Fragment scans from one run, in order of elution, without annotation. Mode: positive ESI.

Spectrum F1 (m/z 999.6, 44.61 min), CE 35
mz,intensity
314.3,32
342.1,105
413.2,322
458.4,61
524.4,34
542.1,870
613.3,39
623.2,69
640.8,333
641.4,999
658.3,34
754.2,561
806.6,30
853.5,45
863.6,39
874.0,33
884.7,82
885.6,52
896.5,32
907.0,35
925.8,39
934.4,37
935.4,62
942.0,34
945.7,57
952.0,30
952.8,48
953.7,44
956.7,34
963.1,97
968.1,41
977.7,49
978.5,38
980.8,197
981.6,309
984.7,31

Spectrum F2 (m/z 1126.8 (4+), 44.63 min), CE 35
mz,intensity
779.4,250
910.1,569
911.0,298
1048.3,406
1052.3,589
1053.5,343
1074.8,244
1075.8,364
1098.8,279
1104.9,245
1108.8,724
1109.9,370
1111.0,286
1138.3,263
1175.8,375
1209.8,593
1220.6,563
1242.8,651
1266.3,249
1275.3,372
1281.0,839
1281.8,381
1290.9,345
1296.6,848
1297.5,480
1318.2,260
1319.3,539
1334.4,563
1335.2,292
1343.8,999
1345.0,276
1357.0,903
1357.6,329
1378.3,370
1416.0,551
1818.9,264

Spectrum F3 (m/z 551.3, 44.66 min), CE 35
mz,intensity
252.3,136
267.1,34
324.2,33
347.3,56
381.2,49
409.2,52
414.4,40
419.1,52
422.5,39
425.1,38
437.1,175
438.1,121
457.0,178
458.0,34
466.2,34
479.0,49
480.3,58
489.2,32
491.2,31
492.1,49
493.0,43
505.5,56
506.3,122
507.2,101
508.1,33
509.1,35
510.0,35
515.1,142
516.4,145
521.6,31
522.5,48
523.3,259
531.1,104
532.2,87
533.1,906
534.2,999

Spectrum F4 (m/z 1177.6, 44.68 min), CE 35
mz,intensity
809.0,101
850.5,116
860.6,191
878.3,271
890.6,97
918.6,118
949.7,215
955.0,216
973.5,113
974.7,112
991.6,280
997.6,92
1033.5,114
1036.5,103
1062.6,239
1064.5,562
1075.5,193
1101.9,142
1102.7,169
1104.0,152
1113.9,154
1115.7,105
1130.9,163
1132.6,124
1134.5,107
1138.9,176
1142.7,254
1144.8,173
1146.1,121
1146.7,99
1149.5,740
1150.2,115
1157.3,154
1159.0,999
1159.8,699
1160.7,908

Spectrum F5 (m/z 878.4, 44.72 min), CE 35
mz,intensity
480.4,40
534.3,40
536.5,47
551.3,137
579.3,71
633.4,38
647.7,38
650.5,90
651.4,41
664.5,102
666.3,62
692.5,75
711.2,205
733.5,51
741.3,67
743.3,54
746.5,62
747.6,79
748.5,68
749.5,55
761.4,192
762.4,40
763.7,146
764.8,97
765.4,501
779.4,166
831.7,75
832.6,97
833.5,171
834.6,75
842.4,107
843.4,172
850.5,638
859.7,284
860.5,878
861.4,999

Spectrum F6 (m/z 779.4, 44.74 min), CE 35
mz,intensity
252.0,55
365.2,59
437.1,149
480.3,263
514.5,52
534.3,153
551.3,465
552.3,52
591.4,77
609.4,66
619.4,72
631.4,60
636.5,121
646.3,125
647.3,101
648.4,158
663.8,62
664.5,556
665.8,145
666.6,366
677.2,52
690.5,95
707.2,94
719.7,61
733.2,74
734.4,217
735.3,67
743.0,180
744.3,221
745.3,77
751.3,390
758.8,79
760.1,100
760.9,453
761.6,999
762.5,902

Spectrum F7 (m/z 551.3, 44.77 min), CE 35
mz,intensity
252.0,168
253.2,34
347.3,109
363.0,59
409.2,39
415.0,39
419.2,53
437.1,136
438.1,151
455.3,59
456.4,51
457.1,120
463.2,39
466.2,40
479.2,59
480.4,56
487.0,40
488.3,43
491.2,37
492.0,50
493.3,71
504.6,69
506.2,150
507.1,94
507.9,37
509.9,54
514.0,39
515.0,165
516.1,154
519.3,40
523.2,154
530.9,146
532.3,255
533.1,999
534.2,861
551.1,47

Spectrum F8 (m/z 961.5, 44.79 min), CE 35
mz,intensity
473.1,149
504.4,193
554.0,195
571.3,205
572.2,155
617.2,183
621.4,145
657.0,249
667.4,176
684.8,366
685.5,196
702.2,309
732.7,218
764.9,133
798.5,277
809.4,132
815.5,332
824.8,130
829.1,228
846.6,384
876.1,133
878.8,132
898.8,162
908.8,167
914.9,167
917.8,179
921.5,128
923.8,151
925.6,270
929.3,261
933.2,135
940.8,262
941.8,135
942.9,999
943.7,474
947.2,183

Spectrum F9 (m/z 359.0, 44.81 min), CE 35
mz,intensity
212.0,85
245.0,72
246.1,26
264.9,39
269.0,26
270.0,41
271.2,37
279.1,32
285.1,21
287.0,24
300.1,29
301.1,31
302.6,22
313.1,31
314.2,43
315.1,81
317.1,23
318.0,57
323.1,44
327.1,47
331.2,50
339.0,61
340.9,999
342.2,106
358.8,82

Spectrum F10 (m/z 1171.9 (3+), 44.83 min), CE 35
mz,intensity
796.9,180
901.2,178
910.6,184
933.6,159
1044.2,180
1057.5,211
1068.1,235
1079.7,220
1085.8,355
1108.6,214
1110.1,257
1123.0,165
1124.9,164
1134.9,242
1138.3,193
1139.1,183
1145.0,311
1151.0,547
1151.7,279
1153.4,680
1154.4,999
1155.6,331
1156.5,160
1221.0,228
1334.0,219
1338.2,194
1399.7,208
1440.7,357
1461.9,160
1503.6,204
1505.7,262
1557.9,209
1653.2,173
1684.7,185
1695.5,222
1696.2,228

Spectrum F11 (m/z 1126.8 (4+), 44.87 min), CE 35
mz,intensity
780.6,289
878.9,236
909.9,344
910.8,405
985.6,378
1051.6,233
1052.6,723
1053.5,340
1062.1,304
1066.0,273
1073.9,300
1094.1,283
1094.8,261
1105.0,291
1107.6,264
1108.7,999
1109.7,429
1111.1,247
1114.3,308
1209.6,379
1243.2,498
1257.0,272
1266.2,313
1275.3,397
1281.7,252
1291.6,448
1296.9,424
1319.1,351
1322.5,266
1334.3,432
1343.4,403
1345.0,256
1357.0,525
1405.6,265
1416.0,923
1461.0,231

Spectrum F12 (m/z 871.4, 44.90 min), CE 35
mz,intensity
348.1,34
366.1,49
383.2,79
489.3,64
494.2,48
512.5,130
557.2,37
578.3,28
598.5,86
608.4,65
626.2,379
627.5,50
680.2,28
697.5,195
707.3,69
725.4,999
743.3,168
756.5,47
757.2,82
774.8,35
776.9,41
795.2,26
797.2,27
811.9,33
813.2,48
824.9,62
828.6,30
833.0,30
835.2,165
836.0,37
842.8,35
848.8,28
850.9,65
852.7,367
853.5,408
856.0,25

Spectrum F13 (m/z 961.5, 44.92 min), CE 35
mz,intensity
458.1,148
554.0,151
570.5,136
571.7,125
617.6,279
667.4,340
684.4,115
685.3,310
701.5,116
702.3,474
753.6,145
814.1,166
815.0,126
824.8,135
845.6,116
846.6,928
882.5,176
887.1,131
899.2,145
902.0,137
903.2,171
907.1,196
914.7,292
915.8,262
917.1,150
925.0,157
927.8,245
928.6,651
929.6,249
932.0,117
933.3,144
935.3,120
940.5,165
942.8,999
943.8,331
944.5,204

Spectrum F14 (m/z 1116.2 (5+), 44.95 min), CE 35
mz,intensity
845.4,97
932.6,114
943.0,116
958.9,132
964.1,200
1043.6,163
1045.6,99
1056.2,207
1095.6,96
1097.3,94
1098.7,130
1099.4,442
1100.0,370
1103.3,999
1159.4,87
1175.2,102
1175.8,122
1184.2,112
1200.1,95
1200.7,110
1201.6,99
1212.8,144
1213.4,107
1224.4,120
1229.0,362
1241.2,99
1257.3,250
1265.9,100
1269.7,102
1285.9,122
1334.6,101
1343.2,128
1344.0,171
1413.7,101
1414.7,88
1445.7,151

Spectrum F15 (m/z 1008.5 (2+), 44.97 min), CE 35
mz,intensity
758.4,103
836.6,135
845.6,73
891.9,72
894.0,143
932.6,252
942.4,64
943.4,76
950.6,99
951.5,210
954.1,83
958.8,124
959.8,88
961.7,57
964.4,185
967.1,62
967.8,87
969.9,64
971.4,119
976.2,872
977.2,67
980.6,78
981.9,60
982.9,56
984.0,89
987.6,308
989.7,137
990.5,139
991.1,103
992.0,999
995.4,77
1045.6,173
1084.6,58
1172.9,65
1201.8,157
1314.9,70

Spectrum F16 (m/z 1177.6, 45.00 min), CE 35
mz,intensity
779.5,107
812.9,87
832.6,121
833.5,89
860.4,165
878.5,381
917.4,82
918.4,130
935.3,100
947.1,96
979.4,83
990.3,112
991.5,165
1036.6,144
1040.9,88
1046.3,159
1047.5,107
1055.6,97
1060.6,114
1062.6,129
1064.6,695
1069.0,88
1078.6,179
1102.5,242
1131.6,88
1132.8,122
1141.6,105
1142.5,206
1148.1,108
1149.6,464
1155.8,182
1156.6,96
1159.1,431
1159.8,999
1160.7,996
1162.1,148

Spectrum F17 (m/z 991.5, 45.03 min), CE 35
mz,intensity
551.3,108
579.3,47
649.5,66
651.4,49
664.5,80
666.2,49
692.5,98
746.5,55
747.5,55
760.9,55
761.6,116
763.3,88
764.4,95
765.5,85
777.6,119
779.5,82
805.4,112
850.7,69
854.5,48
859.5,63
860.5,213
861.5,133
862.5,58
876.7,92
877.9,406
878.6,825
892.4,214
946.5,274
947.5,87
955.6,84
956.6,142
962.8,143
963.6,619
972.7,403
973.6,869
974.6,999

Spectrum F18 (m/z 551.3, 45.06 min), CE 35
mz,intensity
249.2,45
252.2,213
267.1,22
306.0,28
324.1,41
347.3,72
363.2,90
365.3,40
381.2,53
409.2,29
414.3,31
419.1,44
437.1,126
438.3,132
457.0,60
465.2,24
466.2,40
477.1,22
480.2,42
487.4,21
488.2,23
491.9,34
505.3,50
506.2,132
507.1,66
512.7,23
515.0,93
516.4,114
523.2,341
531.2,25
532.4,87
533.2,598
534.3,999

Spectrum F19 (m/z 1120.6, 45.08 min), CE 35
mz,intensity
551.3,93
765.5,56
775.5,67
793.5,111
821.5,63
860.6,73
861.7,61
878.5,227
890.6,71
892.5,92
906.6,97
959.6,55
973.5,112
989.5,78
990.5,116
991.6,175
1005.9,153
1007.6,728
1021.6,202
1045.7,74
1048.5,67
1074.6,114
1075.5,157
1076.5,92
1084.7,100
1085.6,150
1088.2,62
1092.5,512
1096.1,56
1097.5,100
1098.9,139
1102.5,999
1103.7,816
1106.6,60
1107.6,67
1108.2,102

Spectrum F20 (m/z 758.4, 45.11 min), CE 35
mz,intensity
342.1,46
359.3,61
383.1,49
434.2,45
480.3,102
497.2,46
521.4,45
549.3,45
566.3,105
567.4,45
572.4,61
601.5,47
602.6,87
623.0,46
643.7,76
644.7,75
661.3,54
662.4,44
663.6,56
673.4,63
680.4,67
681.4,50
683.2,53
693.7,61
697.8,87
698.6,179
705.5,60
706.4,48
710.3,46
712.2,55
714.4,318
722.2,175
723.5,66
739.2,131
740.3,999
741.4,743

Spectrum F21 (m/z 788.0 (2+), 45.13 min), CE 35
mz,intensity
674.2,21
742.3,21
747.3,37
756.3,999
769.3,51
770.1,41
932.6,32

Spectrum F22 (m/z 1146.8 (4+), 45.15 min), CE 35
mz,intensity
758.4,105
812.8,82
839.4,68
845.5,95
848.3,96
926.9,60
932.5,82
942.8,62
959.4,133
964.3,78
1045.8,129
1067.3,53
1084.2,56
1116.7,53
1122.6,124
1123.2,78
1124.1,68
1125.9,69
1126.8,740
1128.9,53
1129.8,134
1130.9,999
1131.6,723
1209.6,63
1212.7,65
1270.5,63
1294.8,68
1309.1,52
1334.3,60
1335.0,60
1343.9,56
1413.6,140
1414.4,53
1445.5,176
1446.4,171
1676.7,70

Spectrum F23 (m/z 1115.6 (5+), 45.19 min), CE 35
mz,intensity
844.8,84
932.5,95
943.2,82
958.5,85
959.4,105
964.0,112
964.7,128
1043.6,85
1045.5,108
1056.0,108
1056.7,138
1094.8,92
1096.4,86
1098.7,143
1099.4,482
1100.1,343
1103.3,999
1159.5,97
1175.6,188
1183.8,103
1184.6,98
1200.3,165
1201.8,82
1213.0,197
1224.6,105
1229.0,293
1229.8,84
1241.2,105
1256.8,205
1257.7,120
1286.0,134
1343.5,184
1344.3,95
1414.2,107
1445.9,253
1446.8,84

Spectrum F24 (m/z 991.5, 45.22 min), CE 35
mz,intensity
551.1,96
579.4,45
664.4,102
666.5,44
692.4,80
747.5,55
761.4,49
763.5,98
764.5,80
765.5,44
777.4,87
779.5,81
805.6,118
854.7,50
859.8,49
860.6,160
861.6,76
862.5,59
874.5,69
876.6,134
878.4,832
892.6,161
902.5,56
927.5,50
937.8,44
944.6,44
945.6,58
946.5,203
947.5,52
954.9,63
955.8,55
956.6,165
963.4,634
972.7,223
973.5,999
974.6,835

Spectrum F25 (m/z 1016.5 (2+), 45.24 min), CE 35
mz,intensity
812.6,46
813.3,56
844.7,68
845.6,40
927.1,44
927.9,44
932.5,33
959.0,58
959.8,67
975.9,85
976.7,58
984.4,143
985.1,999
987.5,21
998.3,29
999.0,29
999.6,35
1045.7,32
1201.7,45
1202.7,23

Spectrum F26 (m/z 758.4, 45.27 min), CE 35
mz,intensity
270.2,75
434.1,65
480.3,82
497.3,69
549.3,60
566.3,97
567.2,104
572.6,112
584.1,75
590.5,60
622.0,189
643.9,267
645.1,96
661.2,67
664.0,126
664.8,65
673.4,115
694.5,67
696.5,73
698.5,340
699.3,84
705.2,64
711.9,188
713.2,100
714.3,306
721.5,173
722.5,193
723.5,123
731.3,69
738.1,94
739.3,226
739.9,775
740.6,999
741.5,755
742.7,65
749.0,61

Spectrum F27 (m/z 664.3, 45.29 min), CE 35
mz,intensity
252.1,35
347.1,24
437.3,49
438.2,27
450.3,24
478.2,35
533.3,32
535.2,51
549.3,26
550.0,82
550.8,31
551.5,171
562.2,26
568.2,31
569.9,47
571.1,63
572.5,32
579.4,27
591.2,29
600.7,38
603.5,28
604.9,48
605.8,29
607.5,35
618.2,60
619.3,135
620.5,83
625.9,32
627.9,127
629.4,111
636.4,333
643.8,38
645.1,31
646.2,999
647.5,673
655.3,44

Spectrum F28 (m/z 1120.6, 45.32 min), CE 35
mz,intensity
551.1,87
662.5,94
664.4,90
666.3,79
778.7,136
793.4,77
821.5,102
860.5,140
878.6,194
890.6,64
893.4,84
901.8,69
906.6,66
966.7,64
973.4,110
974.4,64
989.6,78
990.7,110
991.5,135
1005.7,156
1007.0,192
1007.7,533
1021.6,219
1048.1,78
1074.5,94
1075.7,216
1085.6,263
1088.9,61
1091.9,119
1092.7,521
1099.5,78
1101.3,65
1102.5,999
1103.6,885
1104.8,83
1108.1,106

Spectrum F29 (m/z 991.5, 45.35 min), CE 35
mz,intensity
551.3,63
639.6,53
647.4,41
649.4,61
664.5,114
690.3,50
760.6,37
761.5,93
763.4,104
764.4,78
765.5,55
777.6,92
805.4,74
833.1,64
850.5,61
854.5,73
858.7,40
860.4,179
861.4,74
862.6,72
874.4,50
875.6,39
876.5,96
878.4,999
892.3,213
945.3,82
946.5,208
947.6,53
954.7,41
955.8,78
956.6,149
963.5,620
972.3,61
973.0,439
973.7,743
974.5,869

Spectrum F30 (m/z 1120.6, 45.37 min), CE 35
mz,intensity
591.4,56
779.5,95
821.3,67
860.6,93
878.4,283
889.7,62
893.6,99
899.5,76
934.6,91
963.3,67
967.0,67
973.7,94
989.5,194
990.5,165
991.3,106
1005.8,95
1006.8,130
1007.6,638
1021.5,120
1039.6,83
1059.9,87
1066.2,63
1073.9,109
1074.8,170
1075.7,180
1076.5,86
1084.2,151
1085.4,339
1090.5,96
1091.9,187
1092.7,421
1099.4,140
1100.3,56
1101.7,164
1102.6,999
1103.7,751

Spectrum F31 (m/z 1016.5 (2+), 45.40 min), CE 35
mz,intensity
812.5,47
844.5,95
845.4,34
901.8,26
923.4,27
927.0,93
927.9,35
932.1,28
932.8,37
959.3,164
966.9,35
976.0,105
984.9,999
997.8,66
998.8,57
1001.3,31
1045.6,55
1201.8,55

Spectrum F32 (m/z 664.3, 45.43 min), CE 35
mz,intensity
252.1,41
347.3,72
365.3,44
437.3,48
478.4,60
527.1,30
528.0,39
533.4,51
534.3,58
535.4,33
549.9,134
551.2,176
569.9,75
571.0,40
579.2,39
584.0,30
591.6,34
601.2,64
602.3,29
604.1,30
604.9,95
617.6,30
618.4,68
619.6,254
620.5,40
622.7,35
628.0,77
628.8,40
629.5,168
635.8,52
636.5,318
641.2,40
643.9,91
645.3,129
646.2,999
647.5,728

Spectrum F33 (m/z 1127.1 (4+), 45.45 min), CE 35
mz,intensity
850.5,329
910.2,327
968.6,287
973.3,516
1012.8,323
1029.9,351
1041.7,349
1052.0,418
1052.8,743
1054.8,283
1081.7,367
1098.7,616
1105.1,506
1105.7,421
1109.0,822
1109.8,636
1110.7,356
1114.5,697
1172.2,457
1182.8,408
1210.3,378
1220.2,346
1242.5,365
1243.3,476
1267.0,449
1281.4,735
1282.3,348
1297.1,999
1300.3,290
1335.4,374
1342.9,318
1344.5,358
1346.8,321
1356.7,358
1378.1,286
1379.2,472

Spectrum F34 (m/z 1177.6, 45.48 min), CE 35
mz,intensity
476.3,72
551.3,67
761.6,57
813.1,63
821.5,59
833.4,67
835.5,62
850.4,93
860.5,86
878.6,263
917.5,83
935.6,85
963.2,67
973.5,170
991.7,72
1048.1,58
1048.7,69
1062.1,76
1064.4,404
1074.8,60
1078.5,146
1091.6,69
1102.5,143
1105.9,78
1131.4,86
1141.6,91
1142.4,68
1145.9,69
1149.7,434
1153.7,61
1156.7,74
1158.9,336
1159.8,999
1160.7,621
1161.7,60
1165.0,84

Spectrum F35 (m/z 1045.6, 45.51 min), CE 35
mz,intensity
391.2,36
408.1,40
521.3,81
634.3,35
671.0,40
698.5,68
741.0,48
741.6,55
749.5,30
758.5,150
785.5,34
845.5,74
930.6,53
931.5,70
932.5,56
967.0,32
983.7,60
984.8,29
992.6,47
997.6,70
999.5,36
1001.0,67
1001.7,273
1007.2,39
1009.2,67
1010.0,115
1010.8,42
1011.8,37
1013.2,62
1014.0,34
1015.7,251
1022.9,30
1023.8,43
1027.5,999
1028.5,360
1029.4,39

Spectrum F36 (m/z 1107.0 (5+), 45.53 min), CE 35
mz,intensity
758.5,521
845.5,504
932.5,999
933.6,397
951.4,281
953.7,365
959.3,432
972.8,329
1045.7,858
1046.7,554
1047.7,672
1063.6,282
1091.3,325
1164.3,451
1168.0,276
1173.6,363
1189.0,486
1189.9,265
1201.6,273
1217.6,280
1218.3,754
1220.8,301
1242.4,309
1246.5,475
1274.6,484
1296.5,332
1297.3,443
1328.4,285
1329.2,308
1334.2,269
1378.0,340
1415.5,301
1416.3,355
1429.1,272
1430.1,274
1438.4,343

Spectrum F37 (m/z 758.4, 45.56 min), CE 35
mz,intensity
252.2,46
342.1,42
359.2,70
365.2,51
382.9,47
434.2,65
472.4,45
479.2,60
480.3,160
489.4,59
497.2,100
521.3,54
548.4,60
549.2,44
566.4,120
567.3,65
573.5,54
584.4,66
590.5,74
601.5,52
602.4,47
643.9,59
661.3,47
663.4,50
680.4,104
681.5,53
696.5,105
697.7,86
698.4,208
714.4,388
722.4,136
723.4,113
724.3,81
728.5,46
740.4,999
741.5,916

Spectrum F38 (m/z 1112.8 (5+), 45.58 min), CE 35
mz,intensity
758.6,124
932.6,217
951.9,155
953.0,152
953.7,117
958.8,307
959.6,235
1009.1,126
1045.7,179
1046.6,130
1049.8,176
1053.4,495
1138.7,112
1143.4,120
1171.4,385
1192.4,162
1195.9,120
1196.7,480
1201.8,358
1220.7,206
1225.2,999
1251.6,128
1253.5,451
1258.5,158
1266.1,142
1281.5,155
1282.3,325
1332.9,108
1334.5,171
1335.5,123
1343.7,256
1344.5,115
1429.5,131
1437.6,350
1438.4,163
1439.1,157

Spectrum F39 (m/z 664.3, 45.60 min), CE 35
mz,intensity
252.1,75
324.2,40
347.2,78
364.5,48
365.3,94
437.3,46
438.3,81
448.4,33
454.4,29
476.2,36
477.7,37
478.4,65
516.4,30
527.3,36
532.6,34
533.3,90
534.4,36
535.2,28
537.5,29
550.1,81
551.3,258
555.2,32
569.8,43
591.3,30
601.3,45
617.6,27
618.7,50
619.4,150
628.3,64
629.3,255
635.8,72
636.5,337
644.1,30
645.8,283
646.6,958
647.5,999

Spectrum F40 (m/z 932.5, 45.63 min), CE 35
mz,intensity
359.2,38
391.1,36
408.3,36
472.3,40
480.2,34
497.2,43
503.2,50
521.4,61
539.3,58
573.3,49
590.3,37
680.6,34
698.5,72
723.4,40
741.5,169
758.4,215
780.3,44
827.5,61
867.4,39
870.5,62
872.5,35
879.5,36
884.6,147
885.6,36
888.5,275
895.9,33
896.6,92
897.5,97
898.5,46
902.5,431
905.5,33
914.5,999
915.6,415
916.9,59
918.1,41
918.8,47

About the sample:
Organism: Homo sapiens
Instrument: Thermo LTQ XL
Study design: In-gel proteomic characterization of pooled exercise-induced sweat to deepen coverage of the sweat protein content. Pooled sweat was separated on two SDS-PAGE gels with different loading (peptide-based vs protein-based), and gel slices were analysed.
Fraction: gel slice 10
Treatment: exercise on treadmill
Material: sweat
Method: gel loaded with 175ug_Peptide
Dataset: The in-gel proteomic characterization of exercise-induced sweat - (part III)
